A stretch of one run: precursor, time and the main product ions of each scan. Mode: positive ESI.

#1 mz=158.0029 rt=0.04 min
{"ions": {"128.9506": 5, "125.0025": 100, "106.9919": 45, "97.0076": 39, "78.9972": 7, "55.9348": 4}}

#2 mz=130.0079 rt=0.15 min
{"ions": {"124.9737": 6, "120.0236": 25, "113.9637": 5, "106.9631": 13, "97.0076": 100, "88.9526": 57, "87.0041": 12, "84.9598": 6, "78.9972": 11, "60.9581": 5}}

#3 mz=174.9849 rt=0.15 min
{"ions": {"174.9850": 100, "172.9680": 9, "163.9627": 28, "161.9583": 4, "158.0029": 21, "156.9745": 8, "154.9573": 5, "148.0187": 3, "132.9027": 3, "125.0026": 77, "106.9920": 31, "97.0077": 16, "92.9496": 4, "84.9598": 13, "78.9971": 3}}

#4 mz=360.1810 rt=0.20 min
{"ions": {"336.9145": 38, "332.8925": 44, "318.9034": 40, "314.8812": 100, "296.8695": 19, "232.9281": 11, "163.0754": 29, "105.0335": 5}}

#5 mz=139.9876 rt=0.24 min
{"ions": {"139.9891": 17, "134.9964": 5, "128.0232": 13, "119.0177": 13, "118.9673": 13, "117.9798": 7, "117.9698": 11, "116.9721": 100, "115.9639": 7, "111.9683": 7, "110.0124": 9, "100.0243": 9, "98.9753": 10, "98.9612": 9, "84.9597": 7, "74.0966": 9, "57.9358": 11, "56.9658": 18}}

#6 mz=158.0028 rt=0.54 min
{"ions": {"125.0024": 100, "106.9918": 43, "97.0075": 38, "78.9971": 7}}

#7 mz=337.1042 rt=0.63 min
{"ions": {"337.1044": 100, "332.8898": 4, "320.8853": 2, "318.9086": 4, "314.9264": 12, "314.8806": 8, "310.8859": 2, "309.9116": 4, "308.9073": 31, "300.8843": 3, "296.9173": 6, "295.9178": 7, "294.9173": 4, "291.8971": 7, "290.8962": 32, "286.9312": 5}}

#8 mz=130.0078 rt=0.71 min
{"ions": {"124.9737": 6, "120.0236": 26, "113.9636": 4, "106.9631": 13, "97.0076": 100, "88.9526": 57, "87.0041": 12, "84.9598": 5, "78.9972": 12}}

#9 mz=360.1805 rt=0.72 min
{"ions": {"337.9150": 6, "336.9142": 42, "335.3729": 5, "332.8923": 35, "319.8796": 5, "319.3824": 5, "318.9038": 54, "314.8812": 100, "300.8890": 5, "296.8718": 19, "232.9278": 11, "163.0753": 35, "105.0338": 12}}

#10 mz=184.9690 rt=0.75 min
{"ions": {"184.9693": 86, "174.9849": 24, "162.0073": 17, "153.0546": 6, "143.9968": 23, "125.9862": 8, "120.9808": 9, "102.9702": 22, "84.9598": 100}}

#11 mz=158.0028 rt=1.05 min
{"ions": {"125.0024": 100, "106.9919": 44, "97.0075": 38, "78.9971": 7}}

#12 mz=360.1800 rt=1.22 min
{"ions": {"350.8679": 7, "336.9146": 40, "334.8744": 5, "332.8926": 41, "320.8910": 5, "318.9043": 46, "314.8816": 100, "296.8697": 21, "163.0752": 26, "105.0334": 6}}

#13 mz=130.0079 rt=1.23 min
{"ions": {"124.9737": 6, "120.0236": 26, "113.9638": 4, "106.9632": 14, "97.0076": 100, "88.9526": 57, "87.0041": 10, "84.9598": 5, "78.9972": 13, "60.9581": 4}}

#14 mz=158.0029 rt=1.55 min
{"ions": {"125.0025": 100, "106.9919": 44, "97.0076": 39, "78.9972": 7}}

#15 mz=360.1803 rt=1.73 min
{"ions": {"356.2051": 4, "350.8700": 5, "349.3641": 4, "341.8679": 4, "337.9137": 5, "336.9145": 44, "334.8721": 6, "332.8935": 34, "329.8831": 4, "325.3683": 5, "320.8882": 13, "318.9044": 41, "314.8819": 100, "313.8783": 4, "296.8718": 14, "263.9168": 7, "163.0752": 28, "105.0336": 14}}

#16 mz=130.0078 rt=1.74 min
{"ions": {"124.9736": 6, "120.0236": 24, "106.9631": 14, "97.0076": 100, "88.9526": 59, "87.0041": 11, "84.9597": 6, "78.9972": 11, "60.9581": 4}}

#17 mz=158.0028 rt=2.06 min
{"ions": {"125.0024": 100, "106.9919": 45, "97.0075": 38, "78.9971": 8}}

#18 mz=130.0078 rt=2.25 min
{"ions": {"124.9736": 7, "120.0236": 26, "113.9636": 7, "106.9631": 15, "97.0076": 100, "88.9526": 62, "87.0041": 22, "78.9971": 12, "60.9581": 4}}

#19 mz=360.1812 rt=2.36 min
{"ions": {"342.3606": 5, "336.9145": 62, "334.8806": 5, "332.8924": 40, "328.8835": 5, "323.8851": 5, "320.8813": 8, "318.9036": 74, "314.8819": 100, "313.8783": 6, "308.9069": 7, "296.8702": 20, "263.9149": 6, "254.9116": 8, "232.9297": 5, "163.0751": 38, "105.0336": 20, "84.9599": 5}}

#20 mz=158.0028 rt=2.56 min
{"ions": {"125.0024": 100, "106.9919": 45, "97.0075": 38, "78.9971": 8}}

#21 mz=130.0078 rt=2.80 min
{"ions": {"124.9738": 6, "120.0236": 25, "113.9637": 11, "106.9631": 14, "97.0076": 100, "88.9526": 57, "87.0041": 31, "78.9972": 11}}

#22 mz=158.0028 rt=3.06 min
{"ions": {"125.0025": 100, "106.9919": 44, "97.0076": 37, "78.9972": 8}}

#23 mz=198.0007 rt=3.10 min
{"ions": {"198.0009": 39, "179.9902": 4, "176.0132": 4, "175.9555": 4, "174.9850": 100, "158.0029": 8, "156.9743": 8, "125.0025": 15, "106.9919": 6}}

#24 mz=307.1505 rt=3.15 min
{"ions": {"307.1510": 100, "304.8991": 13, "299.9065": 4, "295.8953": 3, "290.9013": 17, "272.9061": 9, "263.9003": 3, "258.9089": 3, "256.9034": 3, "196.7830": 2, "160.8899": 2, "127.9734": 2, "84.9597": 5, "63.8972": 2}}

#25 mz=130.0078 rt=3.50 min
{"ions": {"124.9737": 6, "120.0236": 26, "113.9636": 16, "106.9631": 13, "97.0076": 100, "96.0093": 5, "88.9526": 58, "87.0041": 43, "78.9972": 11, "68.9524": 4, "60.9580": 4}}

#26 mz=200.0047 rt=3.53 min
{"ions": {"194.9911": 14, "184.9606": 6, "181.9855": 5, "176.9807": 78, "176.0133": 31, "175.9844": 9, "175.9554": 11, "174.9848": 10, "159.0065": 5, "158.0029": 53, "146.9615": 7, "128.9507": 10, "125.0025": 100, "106.9919": 48, "102.9702": 5, "97.0076": 16, "84.9598": 24}}

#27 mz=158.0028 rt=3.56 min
{"ions": {"125.0025": 100, "106.9919": 45, "97.0076": 38, "78.9972": 8}}

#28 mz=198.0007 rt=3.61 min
{"ions": {"198.0008": 39, "179.9903": 4, "176.0132": 6, "175.9554": 5, "174.9849": 100, "158.0028": 11, "156.9743": 7, "125.0025": 20, "106.9919": 9, "84.9597": 5}}

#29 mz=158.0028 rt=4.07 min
{"ions": {"125.0024": 100, "106.9919": 46, "97.0076": 38, "78.9971": 8}}

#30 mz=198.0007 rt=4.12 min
{"ions": {"198.0008": 39, "176.0132": 10, "175.9554": 5, "174.9849": 100, "158.0028": 17, "156.9743": 7, "125.0025": 32, "106.9919": 15, "97.0076": 5, "84.9597": 4}}

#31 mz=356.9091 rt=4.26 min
{"ions": {"327.8867": 6, "320.8585": 4, "318.8813": 13, "314.8821": 5, "292.8933": 6, "288.9210": 20, "220.9346": 68, "90.9767": 100}}

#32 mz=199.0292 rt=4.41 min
{"ions": {"184.9607": 5, "176.9806": 11, "176.0132": 29, "175.9848": 5, "175.9555": 9, "174.9849": 44, "158.0029": 53, "125.0025": 100, "106.9919": 46, "97.0076": 16, "84.9598": 14}}

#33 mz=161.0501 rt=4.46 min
{"ions": {"161.0501": 22, "143.9971": 9, "138.0341": 100, "134.0127": 5, "127.0064": 5, "125.0025": 4, "120.9810": 8, "120.0239": 5, "116.0020": 5, "113.9638": 5, "102.9702": 22, "97.0076": 4, "84.9598": 91, "72.0809": 6}}

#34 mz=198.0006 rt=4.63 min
{"ions": {"198.0007": 42, "179.9902": 5, "176.0132": 15, "175.9553": 6, "174.9848": 100, "158.0028": 25, "156.9742": 8, "125.0024": 47, "106.9919": 21, "97.0075": 6, "84.9597": 6}}

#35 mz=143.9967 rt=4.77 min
{"ions": {"122.0192": 8, "121.9661": 18, "120.9807": 7, "120.0235": 12, "102.9702": 19, "88.0231": 35, "84.9597": 100, "79.0180": 75, "70.0128": 12, "56.9652": 10}}

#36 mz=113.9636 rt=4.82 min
{"ions": {"100.0242": 5, "80.0345": 18, "72.9374": 5, "71.0294": 100, "62.0241": 4}}

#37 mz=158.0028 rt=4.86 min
{"ions": {"125.0025": 100, "106.9919": 45, "97.0076": 38, "78.9971": 7}}

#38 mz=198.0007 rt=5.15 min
{"ions": {"198.0008": 42, "179.9904": 5, "176.0132": 22, "175.9554": 6, "174.9849": 100, "163.9626": 4, "158.0029": 41, "156.9745": 6, "133.9677": 4, "125.0025": 67, "106.9919": 29, "97.0076": 10, "84.9597": 8, "74.9311": 4}}

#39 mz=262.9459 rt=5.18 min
{"ions": {"262.9463": 21, "260.9124": 10, "251.9093": 4, "244.9361": 58, "90.9766": 100, "84.9598": 19}}

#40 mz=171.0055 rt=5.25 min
{"ions": {"148.0183": 25, "147.9898": 7, "130.0079": 15, "124.9737": 11, "120.0236": 10, "106.9631": 24, "97.0076": 16, "89.0710": 9, "88.9526": 100, "84.9598": 5, "72.0446": 5}}

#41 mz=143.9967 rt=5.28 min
{"ions": {"122.0191": 9, "121.9661": 32, "120.9807": 9, "120.0235": 11, "102.9702": 20, "88.0231": 39, "84.9597": 93, "79.0180": 100, "70.0128": 17, "62.9294": 4, "56.9652": 12}}

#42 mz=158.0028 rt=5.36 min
{"ions": {"125.0025": 100, "106.9919": 42, "97.0076": 38, "78.9971": 7}}

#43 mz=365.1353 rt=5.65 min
{"ions": {"365.1367": 100, "354.8745": 16, "346.9001": 7, "336.9093": 3, "336.8644": 7, "322.7100": 3, "300.8868": 7, "282.9044": 12, "250.9388": 4, "224.9395": 18, "211.1805": 3, "206.9293": 19, "188.9178": 4, "57.0704": 3}}

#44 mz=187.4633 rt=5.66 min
{"ions": {"172.9679": 22, "164.9615": 12, "163.9627": 58, "154.9573": 14, "143.9969": 37, "125.9862": 25, "120.9809": 12, "102.9703": 16, "88.0215": 4, "84.9598": 100}}

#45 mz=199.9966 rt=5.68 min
{"ions": {"199.9966": 24, "194.9913": 5, "176.9808": 27, "176.0133": 27, "159.0069": 4, "158.0030": 48, "146.9613": 5, "128.9508": 8, "125.0026": 100, "106.9920": 45, "97.0077": 15, "84.9598": 13}}

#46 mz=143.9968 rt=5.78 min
{"ions": {"122.0192": 6, "121.9662": 31, "120.9808": 5, "120.0236": 5, "102.9702": 14, "88.0232": 42, "84.9598": 67, "81.0144": 5, "79.0180": 100, "70.0129": 17, "62.9294": 4, "56.9653": 11}}

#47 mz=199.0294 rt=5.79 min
{"ions": {"176.9812": 7, "176.0134": 31, "175.9557": 6, "174.9851": 14, "158.0030": 51, "125.0026": 100, "106.9920": 45, "97.0077": 15, "84.9598": 10}}

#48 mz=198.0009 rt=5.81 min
{"ions": {"198.0009": 45, "186.0293": 6, "184.9614": 5, "176.0134": 31, "175.9558": 10, "174.9850": 99, "163.9629": 9, "158.0030": 58, "156.9744": 6, "151.9784": 5, "133.9676": 7, "125.0026": 100, "115.9574": 5, "106.9920": 46, "105.0337": 4, "97.0076": 13, "84.9598": 14, "74.9312": 11}}

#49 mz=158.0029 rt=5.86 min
{"ions": {"125.0025": 100, "106.9919": 43, "97.0076": 40, "78.9972": 6}}

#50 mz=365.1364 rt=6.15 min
{"ions": {"365.1364": 100, "354.8749": 5, "336.8641": 5, "300.9163": 4, "300.8854": 3, "282.9045": 14, "232.9284": 11, "224.9398": 18, "206.9289": 19, "195.1543": 3, "188.9171": 4, "127.0348": 3, "90.9768": 3, "58.9611": 3, "57.0806": 2, "51.9729": 3}}

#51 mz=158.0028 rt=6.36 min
{"ions": {"125.0026": 100, "106.9920": 40, "102.0913": 4, "97.0076": 37, "84.9598": 5, "78.9972": 7}}

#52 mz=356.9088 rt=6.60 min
{"ions": {"288.9216": 22, "220.9350": 59, "90.9767": 100}}

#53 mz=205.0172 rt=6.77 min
{"ions": {"202.9505": 7, "200.9464": 15, "193.9460": 96, "191.9415": 15, "184.9414": 14, "179.9459": 7, "161.9576": 11, "149.0232": 5, "131.9745": 41, "116.0021": 13, "113.9638": 100, "97.9913": 20, "90.9767": 22, "84.9599": 14, "72.9373": 5, "56.9652": 26}}

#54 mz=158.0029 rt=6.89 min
{"ions": {"128.0193": 8, "125.0025": 100, "106.9919": 39, "102.0913": 10, "97.0076": 39, "90.9767": 14, "84.9598": 11, "78.9972": 5, "74.9312": 6}}

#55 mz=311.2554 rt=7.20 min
{"ions": {"311.2550": 100, "288.9259": 20, "288.8962": 3, "265.9140": 4, "260.9347": 4, "247.9034": 5, "236.1798": 2, "235.9657": 2, "84.9599": 3, "69.0703": 3}}

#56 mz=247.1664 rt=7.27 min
{"ions": {"202.9514": 15, "200.9456": 9, "193.9460": 19, "191.9414": 8, "124.0870": 100, "116.0018": 11, "97.9912": 19, "84.9597": 5, "56.9652": 15}}

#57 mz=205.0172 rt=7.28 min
{"ions": {"193.9459": 41, "191.9416": 12, "184.9404": 6, "179.9471": 8, "161.9587": 11, "154.9903": 5, "131.9742": 39, "116.0019": 15, "113.9638": 100, "97.9915": 15, "90.9766": 17, "84.9598": 6, "72.9376": 5, "56.9652": 24}}

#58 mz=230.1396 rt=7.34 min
{"ions": {"230.1402": 54, "184.9608": 66, "175.9555": 100, "166.9500": 18, "161.9583": 8, "148.0873": 7, "84.9598": 44}}

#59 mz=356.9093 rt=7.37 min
{"ions": {"320.8587": 5, "288.9218": 24, "220.9348": 65, "90.9767": 100}}

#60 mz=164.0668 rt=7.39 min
{"ions": {"148.0871": 9, "131.9744": 8, "123.0403": 5, "118.0349": 35, "113.9636": 17, "107.0603": 5, "106.0369": 6, "105.0336": 37, "101.0253": 7, "100.0243": 100, "84.9597": 6, "82.0139": 16, "72.9374": 6}}

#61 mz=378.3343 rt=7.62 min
{"ions": {"378.3348": 100, "337.1061": 10, "333.6671": 7, "322.8871": 7, "314.8816": 8, "308.9066": 50, "291.8958": 10, "290.8957": 59, "223.7529": 6, "222.8559": 6, "116.8392": 6, "113.0573": 6}}

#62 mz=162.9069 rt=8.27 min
{"ions": {"105.0335": 100}}

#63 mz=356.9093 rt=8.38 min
{"ions": {"320.8593": 6, "288.9211": 25, "220.9346": 69, "90.9766": 100}}

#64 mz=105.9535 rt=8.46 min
{"ions": {"83.0130": 5, "64.9551": 20, "64.9276": 100, "64.0160": 29}}

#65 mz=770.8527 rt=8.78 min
{"ions": {"717.1586": 5, "362.9290": 7, "278.2785": 5, "226.9517": 100, "196.0212": 5, "160.1909": 4, "158.9642": 53, "105.9455": 4, "90.9768": 39}}

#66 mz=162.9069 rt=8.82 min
{"ions": {"105.0336": 100}}

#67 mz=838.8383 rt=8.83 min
{"ions": {"770.7815": 7, "745.2862": 7, "530.6283": 6, "362.9250": 11, "338.2498": 6, "226.9519": 100, "196.8491": 7, "158.9641": 51, "90.9765": 47, "80.8948": 5, "63.0376": 5}}

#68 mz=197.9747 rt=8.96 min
{"ions": {"133.8495": 4, "129.9875": 78, "126.9080": 4, "115.9643": 5, "91.0536": 4, "90.9766": 6, "88.8996": 4, "62.9821": 100}}

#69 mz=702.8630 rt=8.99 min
{"ions": {"362.9249": 15, "294.9385": 4, "226.9516": 100, "158.9641": 48, "90.9766": 40}}

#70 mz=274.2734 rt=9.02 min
{"ions": {"274.2737": 100, "118.2729": 3, "90.9766": 4, "80.9479": 19}}

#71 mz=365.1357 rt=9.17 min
{"ions": {"365.1360": 100, "348.1467": 2, "339.2632": 2, "300.8853": 18, "160.9682": 5, "158.9638": 12, "145.0967": 2, "129.9872": 9, "103.0295": 2, "92.9807": 4, "91.9799": 2, "90.9766": 37, "85.0073": 2}}

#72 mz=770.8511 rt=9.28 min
{"ions": {"430.9151": 4, "362.9255": 24, "226.9518": 100, "158.9642": 61, "90.9766": 54}}

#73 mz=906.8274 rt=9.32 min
{"ions": {"746.3140": 7, "460.2551": 8, "430.9153": 9, "362.9246": 22, "235.7376": 7, "226.9513": 100, "158.9641": 47, "152.8387": 6, "114.0145": 7, "113.9335": 7, "90.9767": 27, "54.9066": 6, "51.9852": 5}}

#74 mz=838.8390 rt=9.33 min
{"ions": {"430.9168": 5, "362.9243": 15, "226.9514": 100, "158.9641": 50, "90.9766": 35}}

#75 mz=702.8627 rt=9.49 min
{"ions": {"362.9273": 12, "294.9376": 5, "226.9515": 100, "158.9641": 64, "90.9766": 54}}

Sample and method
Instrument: Q Exactive
Study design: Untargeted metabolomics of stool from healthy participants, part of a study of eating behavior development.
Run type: blank
Method: C18 RP-UHPLC, Q Exactive, positive mode
Study: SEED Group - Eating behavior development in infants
